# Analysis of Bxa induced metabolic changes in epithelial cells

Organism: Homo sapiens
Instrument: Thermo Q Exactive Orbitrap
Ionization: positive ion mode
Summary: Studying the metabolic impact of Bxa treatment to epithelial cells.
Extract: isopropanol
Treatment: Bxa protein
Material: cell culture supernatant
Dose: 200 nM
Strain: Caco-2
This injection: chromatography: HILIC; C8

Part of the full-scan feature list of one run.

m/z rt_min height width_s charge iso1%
361.135 6.12 4.2e4 6 - -
704.214 6.12 2.5e4 3 - -
709.227 6.12 1.8e4 8 - -
704.272 6.12 1.8e4 7 - -
756.147 6.12 1.8e4 7 - -
637.469 6.13 2.8e4 3 2 63
228.269 6.13 3.7e4 3 - -
432.281 6.14 1.1e5 5 1 21
355.123 6.14 3.8e4 13 - -
121.966 6.14 1.1e5 3 - -
122.096 6.15 1.6e5 2 - -
365.119 6.15 5.1e4 5 - -
258.109 6.16 1.7e5 3 1 10
203.139 6.16 3.4e4 5 - -
558.307 6.16 2.7e4 4 1 37
126.066 6.16 1.1e5 3 1 5
365.092 6.16 6.8e4 6 - -
708.226 6.16 4.4e4 13 - -
485.200 6.16 3.2e4 3 1 24
126.022 6.17 1.0e5 1 - -
592.197 6.17 6.1e4 3 1 23
250.080 6.17 4.0e4 3 - -
368.113 6.17 3.2e4 16 - -
341.223 6.17 2.4e4 3 1 25
91.276 6.17 1.9e4 16 - -
265.112 6.17 2.0e4 3 - -
707.222 6.18 1.6e5 16 - -
223.108 6.18 2.3e4 3 - -
388.182 6.18 1.1e5 14 1 17
233.982 6.18 5.4e4 3 - -
471.796 6.18 3.7e4 1 - -
453.786 6.18 2.5e4 3 - -
291.116 6.18 2.2e4 3 - -
427.076 6.18 2.1e4 12 - -
121.966 6.19 1.8e5 1 - -
349.132 6.19 4.0e4 19 1 17
382.083 6.19 2.4e4 13 - -
623.453 6.19 2.2e4 4 1 37
331.109 6.20 2.8e4 10 1 19
196.097 6.20 2.6e4 3 - -
195.036 6.20 2.8e4 15 - -
302.269 6.21 2.8e4 13 - -
113.964 6.21 9.7e4 2 - -
443.049 6.21 8.1e4 2 1 18
433.020 6.21 7.7e4 2 - -
397.043 6.21 6.7e4 2 - -
172.956 6.21 4.1e4 2 - -
287.889 6.21 4.0e4 2 - -
150.058 6.21 3.1e4 4 - -
435.018 6.21 2.4e4 2 - -
86.060 6.21 2.0e4 4 - -
122.096 6.22 1.8e5 6 - -
512.103 6.22 4.7e4 5 1 20
318.149 6.22 3.2e4 3 1 23
89.507 6.22 2.1e4 2 - -
494.812 6.22 8.6e4 3 - -
296.186 6.22 2.3e4 14 - -
447.055 6.22 1.9e4 13 - -
303.884 6.23 1.0e5 3 - -
369.384 6.23 8.0e4 3 1 30
471.796 6.23 3.1e4 3 - -
299.890 6.23 2.6e4 3 - -
327.207 6.24 5.6e4 3 1 24
127.073 6.24 5.3e4 4 - -
659.482 6.24 4.9e4 4 2 71
357.968 6.24 3.6e4 8 - -
235.913 6.24 2.0e4 4 - -
717.215 6.24 1.9e4 8 - -
144.081 6.25 1.1e5 3 1 10
103.956 6.25 5.9e4 7 - -
105.954 6.25 2.6e4 7 - -
458.883 6.25 2.4e4 6 - -
233.915 6.25 2.1e4 5 - -
187.999 6.25 4.0e4 7 - -
456.885 6.25 2.5e4 6 - -
365.095 6.26 4.4e4 8 - -
398.994 6.26 4.0e4 8 - -
189.997 6.26 1.9e4 7 - -
126.066 6.26 4.5e4 3 - -
182.985 6.27 1.7e5 4 1 5
113.964 6.27 1.2e5 2 - -
159.969 6.27 7.6e4 3 - -
287.889 6.27 5.7e4 2 - -
172.956 6.27 3.7e4 1 - -
89.507 6.27 3.3e4 2 - -
97.969 6.27 2.6e4 2 - -
139.963 6.27 2.3e4 3 - -
465.031 6.27 1.8e4 3 - -
249.135 6.28 1.7e4 3 - -
765.181 6.28 4.1e4 12 - -
375.918 6.29 2.1e4 6 - -
369.218 6.29 1.9e4 3 - -
330.166 6.29 2.4e4 6 - -
130.159 6.30 1.0e5 3 - -
259.202 6.30 3.7e4 3 - -
299.889 6.30 2.7e4 2 - -
408.788 6.30 2.6e4 2 - -
453.786 6.30 2.4e4 2 - -
141.983 6.30 2.0e4 4 - -
645.466 6.31 2.9e4 3 2 60
